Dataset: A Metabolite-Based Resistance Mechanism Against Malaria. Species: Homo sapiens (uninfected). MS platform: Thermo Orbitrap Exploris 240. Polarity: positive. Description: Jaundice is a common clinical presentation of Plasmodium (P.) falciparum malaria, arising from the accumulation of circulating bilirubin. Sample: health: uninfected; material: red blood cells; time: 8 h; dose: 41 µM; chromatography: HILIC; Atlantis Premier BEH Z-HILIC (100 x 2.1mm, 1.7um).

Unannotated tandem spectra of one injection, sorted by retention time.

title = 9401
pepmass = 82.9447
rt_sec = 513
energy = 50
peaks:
1) 42.0338: 1000
2) 75.0205: 34
3) 82.9449: 225

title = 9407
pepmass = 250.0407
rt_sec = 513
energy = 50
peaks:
1) 135.0794: 201
2) 136.0878: 345
3) 163.1825: 152
4) 235.0180: 1000
5) 250.0412: 964

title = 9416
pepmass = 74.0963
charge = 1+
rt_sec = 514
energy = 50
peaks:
1) 46.0651: 111
2) 74.0964: 1000

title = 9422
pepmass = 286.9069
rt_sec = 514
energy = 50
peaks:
1) 61.4938: 556
2) 63.2599: 483
3) 64.1931: 566
4) 69.4550: 518
5) 82.9453: 1000
6) 84.7424: 505
7) 86.9250: 656
8) 118.3402: 518
9) 138.3610: 520
10) 186.2611: 502
11) 216.1774: 495
12) 228.4365: 497

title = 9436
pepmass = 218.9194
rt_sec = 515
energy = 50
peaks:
1) 53.8700: 97
2) 82.9449: 1000
3) 89.7256: 123
4) 90.9764: 186
5) 100.0437: 98
6) 173.4654: 94
7) 197.5611: 101

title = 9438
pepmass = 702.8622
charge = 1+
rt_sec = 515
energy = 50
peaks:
1) 90.9765: 1000
2) 158.9635: 471
3) 213.2231: 77
4) 226.9516: 997

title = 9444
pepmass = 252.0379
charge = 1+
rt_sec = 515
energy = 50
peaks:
1) 104.1046: 371
2) 133.1239: 389
3) 135.0788: 464
4) 237.0151: 673
5) 252.0402: 1000

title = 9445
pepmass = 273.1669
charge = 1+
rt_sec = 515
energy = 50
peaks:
1) 54.8067: 305
2) 72.6107: 293
3) 73.6847: 359
4) 273.1681: 1000

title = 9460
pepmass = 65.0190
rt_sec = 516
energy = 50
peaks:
1) 49.7237: 931
2) 51.0046: 949
3) 59.9817: 878
4) 61.7719: 1000

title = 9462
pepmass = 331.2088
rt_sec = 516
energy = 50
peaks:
1) 51.1000: 210
2) 69.6882: 207
3) 95.1119: 231
4) 98.7505: 215
5) 331.2097: 1000

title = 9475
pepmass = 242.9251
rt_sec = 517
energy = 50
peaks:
1) 50.1860: 958
2) 52.5476: 821
3) 92.5873: 913
4) 138.3579: 953
5) 193.7363: 1000
6) 196.1986: 837

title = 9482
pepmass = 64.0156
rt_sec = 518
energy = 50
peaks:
1) 40.4049: 391
2) 52.1303: 317
3) 61.9440: 320
4) 64.0159: 1000

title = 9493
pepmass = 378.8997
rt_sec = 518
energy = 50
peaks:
1) 54.0941: 948
2) 61.5207: 1000
3) 88.8291: 898
4) 164.5972: 963
5) 182.6466: 876
6) 216.6518: 931
7) 298.9876: 893
8) 307.7511: 915

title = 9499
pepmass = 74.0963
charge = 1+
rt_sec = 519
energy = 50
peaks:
1) 46.0650: 114
2) 74.0964: 1000

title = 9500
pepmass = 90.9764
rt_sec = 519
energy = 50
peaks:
1) 48.2397: 819
2) 79.1507: 1000

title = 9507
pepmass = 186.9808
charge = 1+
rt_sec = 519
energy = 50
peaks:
1) 74.5701: 776
2) 75.4756: 811
3) 95.9088: 771
4) 119.9758: 1000
5) 181.8759: 799

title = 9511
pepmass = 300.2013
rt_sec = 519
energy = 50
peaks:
1) 64.9346: 815
2) 81.8816: 975
3) 127.0616: 1000
4) 267.1591: 904

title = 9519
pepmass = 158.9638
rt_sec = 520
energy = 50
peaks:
1) 43.0542: 434
2) 44.0495: 596
3) 72.0808: 458
4) 90.9766: 1000

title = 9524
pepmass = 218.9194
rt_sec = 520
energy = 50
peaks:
1) 67.8093: 284
2) 73.4846: 238
3) 74.3066: 265
4) 82.9449: 1000
5) 87.1793: 248
6) 94.4741: 312
7) 103.2142: 258
8) 157.2645: 276

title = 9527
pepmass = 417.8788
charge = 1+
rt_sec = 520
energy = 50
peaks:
1) 50.6755: 1000
2) 56.1279: 865

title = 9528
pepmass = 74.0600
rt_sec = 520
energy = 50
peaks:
1) 46.0651: 1000
2) 74.0600: 60

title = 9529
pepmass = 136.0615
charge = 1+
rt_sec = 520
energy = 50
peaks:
1) 76.2153: 75
2) 136.0617: 1000

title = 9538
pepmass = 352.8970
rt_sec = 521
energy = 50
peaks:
1) 55.0043: 890
2) 80.9484: 1000
3) 100.0347: 759
4) 257.7657: 812
5) 317.2070: 715

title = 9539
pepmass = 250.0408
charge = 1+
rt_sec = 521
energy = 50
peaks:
1) 51.4663: 782
2) 133.4108: 1000
3) 140.8171: 712
4) 179.0454: 764
5) 218.6625: 755
6) 235.0180: 984

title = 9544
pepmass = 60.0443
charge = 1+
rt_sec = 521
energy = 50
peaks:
1) 42.0337: 30
2) 42.8903: 11
3) 43.0178: 334
4) 44.2532: 10
5) 44.6308: 10
6) 46.3707: 10
7) 55.9181: 10
8) 60.0443: 1000

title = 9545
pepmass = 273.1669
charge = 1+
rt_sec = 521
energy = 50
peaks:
1) 56.9971: 549
2) 176.9387: 457
3) 180.0807: 561
4) 273.1671: 1000

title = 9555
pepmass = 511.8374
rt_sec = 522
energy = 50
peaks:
1) 71.2185: 934
2) 95.3656: 964
3) 100.4531: 847
4) 197.1630: 1000

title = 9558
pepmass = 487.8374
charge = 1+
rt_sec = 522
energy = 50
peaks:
1) 59.8308: 911
2) 149.7174: 1000
3) 337.0444: 966

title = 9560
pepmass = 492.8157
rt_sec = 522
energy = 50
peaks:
1) 57.4584: 738
2) 70.7898: 794
3) 70.7948: 757
4) 84.5440: 771
5) 87.8844: 917
6) 90.1975: 751
7) 95.5266: 836
8) 156.3821: 754
9) 228.4213: 1000

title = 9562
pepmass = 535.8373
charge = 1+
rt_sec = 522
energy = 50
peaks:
1) 57.1221: 1000
2) 58.3747: 783
3) 86.1640: 880
4) 129.0393: 802
5) 139.5022: 750

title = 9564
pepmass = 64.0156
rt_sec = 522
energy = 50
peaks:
1) 40.2260: 826
2) 47.3104: 1000
3) 61.4477: 770

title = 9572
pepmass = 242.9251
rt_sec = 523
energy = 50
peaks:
1) 94.2756: 1000
2) 204.0329: 955

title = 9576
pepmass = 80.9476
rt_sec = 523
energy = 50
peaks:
1) 51.1141: 572
2) 73.5784: 489
3) 74.9425: 504
4) 80.9477: 1000

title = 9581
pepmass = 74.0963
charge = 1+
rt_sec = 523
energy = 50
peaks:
1) 46.0651: 106
2) 74.0964: 1000

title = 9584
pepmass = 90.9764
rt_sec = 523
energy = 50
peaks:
1) 40.6952: 902
2) 46.2082: 1000
3) 53.0486: 836
4) 59.7620: 878

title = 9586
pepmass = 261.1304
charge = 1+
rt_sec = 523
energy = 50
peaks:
1) 84.0446: 610
2) 86.0966: 879
3) 122.1122: 343
4) 189.8201: 336
5) 201.1832: 357
6) 206.9529: 366
7) 261.1304: 1000

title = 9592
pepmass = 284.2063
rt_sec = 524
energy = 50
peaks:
1) 55.6819: 866
2) 73.7552: 1000
3) 80.1819: 903

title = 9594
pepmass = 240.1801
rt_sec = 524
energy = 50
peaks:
1) 58.4289: 1000
2) 63.9117: 849
3) 65.6960: 814
4) 77.9894: 900
5) 91.3002: 980
6) 141.6779: 861
7) 171.6718: 848
8) 194.6706: 857
9) 216.3156: 975

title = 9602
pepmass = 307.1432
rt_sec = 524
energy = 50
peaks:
1) 55.0159: 603
2) 90.9768: 584
3) 154.9596: 611
4) 187.0527: 956
5) 261.1398: 1000
6) 295.2731: 596

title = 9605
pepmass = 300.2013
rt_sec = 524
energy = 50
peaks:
1) 51.9961: 969
2) 73.9051: 996
3) 81.0709: 1000
4) 98.6386: 911

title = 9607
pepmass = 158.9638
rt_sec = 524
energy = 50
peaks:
1) 44.0495: 474
2) 72.0807: 1000
3) 113.5436: 496
4) 118.4770: 454

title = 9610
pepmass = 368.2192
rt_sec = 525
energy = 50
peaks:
1) 65.0993: 949
2) 94.3221: 994
3) 106.0465: 937
4) 138.4586: 987
5) 151.3381: 1000
6) 294.4059: 882

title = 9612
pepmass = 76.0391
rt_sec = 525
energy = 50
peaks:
1) 47.6761: 908
2) 49.9129: 963
3) 51.4828: 925
4) 61.1126: 1000

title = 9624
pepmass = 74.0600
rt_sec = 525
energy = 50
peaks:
1) 46.0651: 1000

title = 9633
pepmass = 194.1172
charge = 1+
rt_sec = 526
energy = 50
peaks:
1) 58.0651: 330
2) 107.0497: 218
3) 135.0442: 1000
4) 194.1177: 705

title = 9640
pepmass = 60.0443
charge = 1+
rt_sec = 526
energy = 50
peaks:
1) 42.0338: 22
2) 43.0178: 361
3) 60.0444: 1000

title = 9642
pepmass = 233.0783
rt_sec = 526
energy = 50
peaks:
1) 51.4100: 1000
2) 66.1930: 870

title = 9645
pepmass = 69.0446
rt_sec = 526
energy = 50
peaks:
1) 45.2675: 110
2) 61.5730: 119
3) 69.0448: 1000

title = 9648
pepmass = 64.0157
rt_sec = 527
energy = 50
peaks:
1) 40.6529: 893
2) 40.7817: 890
3) 43.8823: 890
4) 44.7631: 831
5) 44.9087: 792
6) 45.2634: 869
7) 46.0627: 814
8) 46.1445: 837
9) 47.2904: 881
10) 49.0289: 875
11) 52.1385: 815
12) 52.1762: 1000
13) 52.4667: 855
14) 53.8843: 778
15) 55.0060: 953
16) 55.1958: 880
17) 55.6401: 809
18) 60.9789: 922

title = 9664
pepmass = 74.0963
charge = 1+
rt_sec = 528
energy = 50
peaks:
1) 46.0651: 106
2) 74.0964: 1000

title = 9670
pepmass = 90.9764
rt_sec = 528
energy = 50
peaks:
1) 46.5119: 966
2) 62.3408: 992
3) 75.9458: 1000

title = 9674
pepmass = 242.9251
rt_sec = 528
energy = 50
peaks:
1) 115.0232: 1000
2) 192.0055: 902

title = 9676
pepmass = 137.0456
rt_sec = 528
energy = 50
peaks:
1) 50.3461: 74
2) 137.0458: 1000

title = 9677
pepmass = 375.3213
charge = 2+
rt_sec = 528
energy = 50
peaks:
1) 117.4813: 747
2) 186.3977: 691
3) 228.4292: 1000
4) 359.8181: 705

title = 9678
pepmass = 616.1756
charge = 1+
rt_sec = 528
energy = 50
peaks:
1) 97.1337: 231
2) 302.8104: 214
3) 305.9074: 196
4) 352.8375: 236
5) 497.1429: 415
6) 498.1475: 610
7) 557.1658: 906
8) 616.1781: 1000

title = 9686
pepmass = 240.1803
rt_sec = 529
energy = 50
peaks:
1) 59.4107: 932
2) 72.6130: 774
3) 91.6501: 780
4) 92.7910: 1000
5) 124.4913: 924
6) 164.5136: 847

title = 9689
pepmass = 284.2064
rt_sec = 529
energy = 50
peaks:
1) 57.7478: 1000
2) 77.0286: 991
3) 152.8526: 926
4) 244.9880: 996

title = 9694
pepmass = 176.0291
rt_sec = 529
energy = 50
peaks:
1) 81.0033: 612
2) 81.0096: 579
3) 134.0186: 1000

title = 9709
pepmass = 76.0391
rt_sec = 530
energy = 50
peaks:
1) 40.3316: 1000
2) 41.7197: 892
3) 47.2795: 796
4) 71.0571: 908

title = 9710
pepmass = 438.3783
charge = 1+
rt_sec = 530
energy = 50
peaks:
1) 102.7893: 798
2) 145.2113: 939
3) 366.2122: 1000

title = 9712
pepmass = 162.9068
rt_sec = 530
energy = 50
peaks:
1) 52.9274: 738
2) 60.0683: 1000
3) 131.4680: 836
4) 157.3179: 870

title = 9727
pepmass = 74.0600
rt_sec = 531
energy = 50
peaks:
1) 46.0651: 1000
2) 74.0600: 58

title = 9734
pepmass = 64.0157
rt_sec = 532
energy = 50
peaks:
1) 52.2446: 1000

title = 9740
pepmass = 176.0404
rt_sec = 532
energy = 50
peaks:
1) 134.0186: 1000

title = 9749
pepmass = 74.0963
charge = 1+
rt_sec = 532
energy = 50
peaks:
1) 46.0650: 103
2) 74.0964: 1000

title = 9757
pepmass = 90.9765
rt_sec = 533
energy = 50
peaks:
1) 49.9865: 1000
2) 52.9102: 963
3) 59.4524: 978
4) 74.3386: 939

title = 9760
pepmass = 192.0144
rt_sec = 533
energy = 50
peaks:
1) 57.2755: 761
2) 81.2473: 799
3) 93.6986: 1000
4) 120.8698: 896
5) 126.5339: 879
6) 177.6013: 864

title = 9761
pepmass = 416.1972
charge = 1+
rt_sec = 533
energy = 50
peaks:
1) 51.5649: 553
2) 85.5012: 642
3) 91.9312: 601
4) 94.6634: 667
5) 95.4304: 562
6) 136.0480: 897
7) 154.0583: 1000
8) 240.4301: 633
9) 327.4300: 658

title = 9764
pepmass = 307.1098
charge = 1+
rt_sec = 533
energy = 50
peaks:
1) 66.3152: 182
2) 82.8375: 180
3) 114.2072: 172
4) 134.0194: 566
5) 176.0402: 1000

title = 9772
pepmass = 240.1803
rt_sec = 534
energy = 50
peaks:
1) 60.1267: 846
2) 61.8840: 882
3) 61.9567: 949
4) 67.1035: 870
5) 108.7862: 877
6) 131.9394: 950
7) 186.6362: 1000

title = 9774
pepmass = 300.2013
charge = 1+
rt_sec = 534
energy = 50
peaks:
1) 78.0293: 793
2) 95.0124: 1000
3) 160.9171: 844

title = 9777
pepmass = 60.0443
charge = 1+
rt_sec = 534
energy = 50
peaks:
1) 40.4424: 12
2) 42.0339: 23
3) 43.0178: 371
4) 44.6098: 13
5) 48.1895: 11
6) 60.0443: 1000

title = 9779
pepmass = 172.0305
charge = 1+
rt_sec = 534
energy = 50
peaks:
1) 40.9613: 1000
2) 67.0544: 365
3) 109.1014: 401
4) 126.1007: 499
5) 131.8924: 302

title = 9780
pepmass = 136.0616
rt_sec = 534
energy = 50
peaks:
1) 111.9485: 82
2) 136.0621: 1000
